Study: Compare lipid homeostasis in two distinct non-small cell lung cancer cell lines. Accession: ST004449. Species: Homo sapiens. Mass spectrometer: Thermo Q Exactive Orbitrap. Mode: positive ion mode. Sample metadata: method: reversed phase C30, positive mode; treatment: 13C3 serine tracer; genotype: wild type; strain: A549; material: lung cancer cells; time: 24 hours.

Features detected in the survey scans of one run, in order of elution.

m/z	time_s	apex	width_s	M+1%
275.164	1646	2.2e5	105	-
1007.862	1646	2.0e5	12	-
755.742	1647	1.7e5	14	-
1015.919	1648	4.9e5	8	-
724.730	1648	2.6e5	30	-
674.591	1648	2.5e5	98	-
1041.927	1648	2.5e5	9	-
775.741	1648	1.8e5	12	-
260.157	1648	1.8e5	29	-
404.245	1648	1.8e5	6	-
770.715	1648	1.7e5	9	-
440.358	1649	1.8e5	15	-
363.253	1650	3.3e5	15	-
673.529	1650	2.0e5	39	-
1269.140	1650	1.9e5	6	-
677.692	1650	1.9e5	7	-
626.590	1651	5.1e5	32	-
326.262	1651	3.4e5	25	-
577.949	1651	2.8e5	5	-
799.739	1651	2.3e5	12	-
1040.966	1651	2.2e5	11	-
273.097	1651	1.8e5	30	-
998.923	1651	1.8e5	7	-
390.068	1652	2.1e5	10	-
223.063	1652	2.0e5	7	-
424.212	1652	1.9e5	24	-
815.779	1653	2.1e5	29	-
643.577	1653	2.1e5	23	-
232.096	1653	1.8e5	8	-
1003.945	1653	1.8e5	9	-
976.927	1654	4.3e5	11	74
674.620	1654	1.8e5	4	-
1056.964	1654	2.7e5	26	-
439.231	1654	2.6e5	11	-
905.698	1655	2.5e5	26	-
740.602	1655	2.4e5	13	-
709.612	1655	2.4e5	29	-
726.610	1655	2.0e5	13	-
609.593	1656	2.1e5	13	-
606.970	1656	2.1e5	10	-
